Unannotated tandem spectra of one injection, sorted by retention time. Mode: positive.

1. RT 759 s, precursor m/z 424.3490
- 100.074 39
- 100.084 67
- 110.060 106
- 111.044 300
- 111.051 155
- 112.051 104
- 128.071 415
- 129.063 75
- 154.032 35
- 175.011 35
- 179.038 39
- 182.139 79
- 182.154 246
- 182.165 150
- 210.150 999
- 225.206 44
- 239.143 39
- 240.150 60
- 269.194 50
- 289.168 40
- 325.081 37
- 333.196 48
- 348.060 71
- 383.196 48
- 383.208 121
- 385.175 37
- 385.312 52
- 385.327 54

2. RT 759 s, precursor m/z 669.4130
- 132.078 150
- 133.091 166
- 166.099 349
- 283.266 150
- 311.294 224
- 312.301 199
- 356.981 183
- 399.238 150
- 411.101 150
- 525.282 150
- 547.471 166
- 565.364 150
- 578.540 166
- 588.404 174
- 605.377 199
- 612.387 274
- 620.710 158
- 628.408 150
- 641.410 150
- 641.442 183
- 642.730 150
- 651.449 166
- 669.419 999

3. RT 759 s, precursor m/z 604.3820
- 103.075 384
- 177.172 830
- 186.128 277
- 199.127 338
- 207.071 876
- 211.119 369
- 218.168 353
- 229.137 277
- 267.175 476
- 285.114 846
- 292.199 277
- 294.961 384
- 348.222 999
- 372.995 415
- 425.379 292
- 439.286 553
- 508.306 277
- 562.357 323
- 564.377 292

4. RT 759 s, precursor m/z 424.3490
- 82.065 27
- 83.091 73
- 100.072 59
- 100.077 220
- 100.082 41
- 100.110 29
- 101.062 29
- 110.060 41
- 111.043 246
- 111.051 51
- 128.070 234
- 128.082 153
- 129.063 51
- 141.133 43
- 182.144 39
- 182.158 240
- 210.152 999
- 210.178 27
- 211.141 26
- 213.122 33
- 221.128 30
- 225.068 27
- 240.140 34
- 315.179 30
- 325.875 34
- 351.237 76
- 366.288 29
- 383.296 26

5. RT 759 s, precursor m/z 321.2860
- 67.055 119
- 69.070 379
- 69.075 100
- 79.053 196
- 81.071 674
- 83.083 221
- 83.092 201
- 83.097 106
- 91.058 164
- 93.071 555
- 95.085 999
- 95.092 519
- 96.091 391
- 97.067 92
- 97.102 596
- 107.089 410
- 109.102 623
- 111.118 204
- 121.103 748
- 123.116 108
- 135.117 672
- 137.132 98
- 137.140 177
- 149.132 221
- 265.020 144
- 281.054 341
- 303.310 331
- 304.316 93

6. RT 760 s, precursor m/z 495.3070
- 89.059 26
- 181.085 21
- 225.070 29
- 225.078 43
- 253.068 26
- 267.120 28
- 271.071 55
- 271.085 185
- 327.152 27
- 337.195 79
- 337.217 24
- 383.206 999
- 384.214 175
- 439.261 41
- 455.369 41

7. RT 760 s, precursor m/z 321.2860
- 55.056 81
- 67.057 160
- 69.071 447
- 71.086 96
- 79.053 181
- 81.070 671
- 83.085 467
- 83.093 126
- 84.091 72
- 91.057 66
- 93.071 300
- 93.080 60
- 95.087 999
- 96.090 74
- 97.101 564
- 105.075 71
- 107.082 168
- 107.089 246
- 109.102 662
- 111.080 114
- 111.118 155
- 121.102 474
- 123.116 273
- 125.097 72
- 135.119 494
- 149.132 322
- 163.155 98
- 281.053 111

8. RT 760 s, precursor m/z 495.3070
- 271.072 68
- 271.085 163
- 283.188 53
- 323.181 37
- 337.202 70
- 379.244 26
- 383.203 999
- 384.206 163

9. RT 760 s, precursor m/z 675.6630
- 303.310 68
- 321.316 160
- 338.342 999
- 339.347 133

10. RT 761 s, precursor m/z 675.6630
- 303.305 66
- 321.319 186
- 322.318 49
- 338.342 999
- 339.347 204

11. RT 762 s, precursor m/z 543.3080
- 189.025 22
- 247.060 999
- 248.062 55
- 248.077 24
- 253.012 23
- 297.280 441
- 298.290 29
- 298.300 26
- 525.016 36

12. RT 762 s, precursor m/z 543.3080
- 247.059 999
- 248.063 60
- 297.280 273

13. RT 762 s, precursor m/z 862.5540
- 340.907 5
- 384.063 5
- 449.020 8
- 487.117 11
- 532.215 6
- 597.367 6
- 629.083 5
- 646.562 7
- 669.832 5
- 726.593 12
- 803.020 6
- 817.639 7
- 818.089 16
- 828.004 5
- 862.554 999

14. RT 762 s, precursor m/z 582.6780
- 124.111 559
- 131.068 444
- 152.105 329
- 153.104 329
- 157.085 559
- 170.108 394
- 170.122 394
- 227.165 526
- 245.074 329
- 252.193 999
- 252.203 452
- 253.205 542
- 255.059 427
- 270.192 378
- 274.026 345
- 339.238 394
- 358.323 904
- 360.233 592
- 371.224 329
- 494.214 329
- 526.294 378
- 541.382 329
- 573.437 460

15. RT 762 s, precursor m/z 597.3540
- 89.059 442
- 177.111 409
- 179.115 721
- 233.130 393
- 235.145 999
- 245.188 524
- 259.125 442
- 277.211 295
- 283.822 360
- 295.249 393
- 329.122 311
- 329.253 557
- 419.356 540
- 444.293 393
- 524.360 409
- 529.431 573
- 557.305 803
- 579.455 295
- 582.990 295

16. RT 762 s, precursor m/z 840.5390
- 166.120 6
- 511.400 5
- 577.473 5
- 695.232 7
- 696.755 6
- 753.941 11
- 796.604 5
- 840.541 999

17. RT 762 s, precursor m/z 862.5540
- 233.132 5
- 436.277 9
- 516.267 7
- 532.388 6
- 544.664 5
- 569.599 11
- 588.358 11
- 655.375 5
- 695.208 5
- 700.794 5
- 708.446 5
- 733.314 6
- 736.282 6
- 862.553 999

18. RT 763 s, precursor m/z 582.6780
- 87.049 350
- 152.105 999
- 152.110 456
- 170.128 304
- 176.799 221
- 195.099 184
- 226.186 184
- 228.942 359
- 240.041 304
- 252.205 230
- 253.197 184
- 265.077 258
- 314.277 221
- 316.165 258
- 318.233 579
- 371.221 184
- 384.299 294
- 387.230 193
- 393.892 230
- 469.772 202
- 493.699 313
- 498.132 193
- 510.398 258
- 523.749 202
- 555.347 432
- 565.479 276
- 565.748 202

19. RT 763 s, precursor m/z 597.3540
- 133.092 430
- 147.000 250
- 177.114 874
- 181.997 347
- 215.143 291
- 225.123 264
- 258.815 291
- 261.045 361
- 279.150 305
- 287.224 305
- 319.049 264
- 404.074 472
- 416.296 999
- 445.282 389
- 511.314 333
- 556.219 291
- 563.551 291
- 573.109 389
- 583.211 430

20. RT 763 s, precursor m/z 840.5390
- 175.135 5
- 397.383 5
- 698.217 11
- 701.032 7
- 796.559 6
- 799.454 6
- 840.537 999

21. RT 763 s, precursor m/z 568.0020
- 210.156 648
- 218.040 540
- 274.767 567
- 287.089 513
- 298.279 892
- 308.963 513
- 313.121 486
- 313.138 999
- 386.304 621
- 468.364 486
- 474.534 594
- 489.584 486
- 533.542 513
- 547.857 513
- 551.444 540
- 551.745 486
- 559.487 540

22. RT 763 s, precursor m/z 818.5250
- 583.728 7
- 816.936 11
- 818.527 999

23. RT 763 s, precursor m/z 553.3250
- 89.062 277
- 95.087 265
- 200.149 301
- 225.004 337
- 273.129 241
- 275.068 806
- 298.265 229
- 310.282 241
- 367.097 301
- 378.420 361
- 381.248 289
- 383.050 241
- 439.196 277
- 455.168 373
- 464.139 277
- 472.938 301
- 479.320 999
- 492.281 241
- 500.447 253
- 525.298 217
- 535.598 289
- 536.314 289
- 537.325 229
- 540.283 373

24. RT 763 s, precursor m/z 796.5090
- 531.517 6
- 663.951 5
- 796.513 999

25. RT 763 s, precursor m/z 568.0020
- 109.072 877
- 177.050 487
- 186.057 999
- 189.105 463
- 276.859 487
- 278.180 487
- 280.142 584
- 283.056 852
- 303.167 560
- 332.796 706
- 347.230 999
- 424.308 463
- 486.092 682
- 510.305 609
- 510.801 584
- 525.482 780
- 531.490 609
- 533.437 512
- 539.329 487
- 544.396 584
- 544.567 487

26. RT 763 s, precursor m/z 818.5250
- 587.152 7
- 629.769 6
- 676.090 6
- 818.525 999

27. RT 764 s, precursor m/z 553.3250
- 104.105 682
- 155.093 317
- 223.153 301
- 297.188 365
- 316.665 381
- 386.187 666
- 388.290 412
- 397.219 412
- 437.281 301
- 437.880 999
- 439.178 428
- 459.313 412
- 473.303 397
- 495.338 381
- 532.667 285
- 533.604 333
- 534.138 285
- 536.971 682
- 550.289 397

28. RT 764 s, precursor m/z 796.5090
- 156.189 8
- 751.421 5
- 778.539 7
- 796.513 999

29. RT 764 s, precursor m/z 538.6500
- 133.084 284
- 144.075 234
- 195.097 419
- 204.067 247
- 227.148 247
- 231.141 247
- 237.231 469
- 289.282 296
- 297.279 839
- 384.112 259
- 411.218 321
- 429.355 247
- 438.289 481
- 441.219 567
- 483.763 247
- 493.337 247
- 497.277 543
- 498.293 999
- 501.275 419
- 528.966 296

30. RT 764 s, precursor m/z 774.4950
- 774.500 999
- 774.625 7

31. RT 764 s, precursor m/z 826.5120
- 73.069 13
- 175.126 8
- 177.115 13
- 297.304 9
- 309.184 11
- 330.726 61
- 343.284 8
- 389.151 11
- 400.251 9
- 414.261 10
- 452.808 13
- 501.386 10
- 534.511 9
- 560.233 9
- 593.941 15
- 597.903 9
- 648.167 8
- 656.259 19
- 681.855 8
- 712.499 15
- 721.545 8
- 728.288 18
- 773.384 20
- 784.951 9
- 796.548 22
- 804.487 11
- 811.590 9
- 826.513 999

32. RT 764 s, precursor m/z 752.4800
- 173.128 5
- 175.133 8
- 250.158 6
- 287.251 5
- 416.075 6
- 582.205 6
- 619.428 14
- 716.752 6
- 741.914 17
- 752.489 999

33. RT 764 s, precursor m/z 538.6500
- 81.031 532
- 87.042 260
- 133.090 389
- 147.131 597
- 175.155 480
- 195.124 363
- 207.040 247
- 259.133 597
- 277.107 247
- 281.288 428
- 284.259 454
- 289.145 247
- 297.272 247
- 298.280 389
- 384.194 260
- 441.004 584
- 452.808 337
- 457.973 285
- 480.812 467
- 497.280 999
- 497.302 363

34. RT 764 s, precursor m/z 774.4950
- 774.500 999

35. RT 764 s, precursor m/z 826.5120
- 133.079 9
- 175.121 9
- 176.136 9
- 177.110 11
- 227.139 14
- 227.203 9
- 280.204 9
- 380.250 8
- 397.236 11
- 511.375 10
- 516.813 9
- 586.432 17
- 606.491 9
- 659.372 9
- 737.353 8
- 748.628 10
- 769.432 9
- 775.982 9
- 796.525 11
- 797.010 9
- 797.051 13
- 797.509 24
- 805.535 12
- 808.947 8
- 810.922 17
- 813.074 10
- 819.059 17
- 826.520 999

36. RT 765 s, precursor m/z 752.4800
- 161.129 6
- 512.668 6
- 635.413 6
- 657.680 7
- 752.486 999

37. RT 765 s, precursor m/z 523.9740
- 59.049 488
- 171.128 732
- 175.096 444
- 177.118 533
- 269.098 444
- 283.180 511
- 287.110 488
- 295.156 865
- 347.954 422
- 367.804 688
- 437.255 466
- 461.400 732
- 481.377 422
- 483.307 444
- 483.349 555
- 487.306 999
- 487.426 555
- 513.501 400

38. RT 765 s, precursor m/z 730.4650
- 133.085 10
- 221.144 6
- 655.080 6
- 730.474 999

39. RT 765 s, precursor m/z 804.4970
- 223.158 7
- 245.166 6
- 322.223 7
- 341.353 7
- 353.228 15
- 355.073 6
- 409.801 6
- 412.251 7
- 413.264 67
- 414.271 82
- 415.278 13
- 533.917 12
- 548.451 6
- 552.053 7
- 619.990 6
- 680.679 7
- 715.531 8
- 774.483 11
- 774.514 15
- 774.998 18
- 775.498 14
- 775.523 6
- 776.004 12
- 776.512 10
- 777.174 10
- 786.505 6
- 797.050 7
- 804.500 999

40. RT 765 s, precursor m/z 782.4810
- 243.152 5
- 393.302 7
- 413.267 17
- 518.499 6
- 709.322 11
- 740.487 9
- 752.983 12
- 753.490 5
- 753.513 7
- 761.135 6
- 767.910 7
- 782.489 999

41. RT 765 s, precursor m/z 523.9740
- 123.931 500
- 133.090 550
- 147.114 450
- 160.010 500
- 175.073 574
- 177.113 475
- 184.892 724
- 219.222 675
- 281.015 824
- 310.126 475
- 361.018 500
- 380.916 550
- 396.788 875
- 439.350 475
- 471.182 999
- 477.336 649
- 483.332 550
- 484.291 550
- 499.186 550

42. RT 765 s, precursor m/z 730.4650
- 730.329 5
- 730.476 999

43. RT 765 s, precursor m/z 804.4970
- 133.084 6
- 151.093 7
- 202.975 6
- 252.908 7
- 278.217 6
- 355.237 7
- 413.258 96
- 413.273 115
- 414.267 233
- 415.276 41
- 430.345 9
- 435.106 9
- 491.314 7
- 542.133 7
- 605.497 6
- 630.759 8
- 660.928 6
- 708.963 6
- 721.367 6
- 722.952 6
- 774.473 7
- 774.499 25
- 774.981 11
- 775.013 31
- 775.489 11
- 775.512 13
- 790.295 7
- 804.501 999

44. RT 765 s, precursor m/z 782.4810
- 127.150 8
- 145.087 6
- 161.107 5
- 389.905 6
- 393.301 41
- 393.320 8
- 413.269 17
- 413.294 7
- 451.138 6
- 512.620 6
- 523.001 8
- 690.367 9
- 742.247 5
- 753.499 17
- 782.489 999

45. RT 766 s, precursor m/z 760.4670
- 89.064 6
- 113.067 6
- 131.073 6
- 189.122 6
- 502.420 5
- 714.457 6
- 730.478 15
- 730.964 8
- 731.457 6
- 731.485 6
- 738.471 5
- 760.475 999

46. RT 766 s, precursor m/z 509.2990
- 151.032 215
- 253.143 225
- 255.001 311
- 278.168 215
- 282.757 236
- 301.222 225
- 311.207 247
- 323.191 236
- 325.176 258
- 383.988 397
- 441.526 215
- 462.321 204
- 464.728 258
- 468.360 999
- 469.352 687

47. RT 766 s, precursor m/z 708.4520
- 133.090 6
- 647.097 6
- 708.461 999

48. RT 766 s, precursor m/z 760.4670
- 133.081 8
- 199.129 6
- 203.151 5
- 353.221 14
- 497.709 8
- 581.017 7
- 607.262 7
- 644.904 5
- 730.476 16
- 730.498 7
- 730.966 11
- 730.994 11
- 731.974 10
- 760.476 999

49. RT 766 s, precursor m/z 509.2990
- 133.083 739
- 155.149 803
- 161.023 434
- 223.153 456
- 252.123 391
- 256.278 434
- 262.231 456
- 281.274 500
- 301.220 565
- 391.335 434
- 402.992 999
- 450.267 587
- 470.400 543

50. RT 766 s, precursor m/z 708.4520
- 690.714 5
- 708.462 999

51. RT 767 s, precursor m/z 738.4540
- 133.088 9
- 385.366 7
- 621.198 5
- 660.375 10
- 708.959 17
- 709.454 7
- 738.463 999

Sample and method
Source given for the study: cover crops
Preparation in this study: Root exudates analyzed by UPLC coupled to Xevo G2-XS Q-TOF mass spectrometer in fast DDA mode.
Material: root exudate
Title: CoverCrop RootExudates LCMS/MS DDA
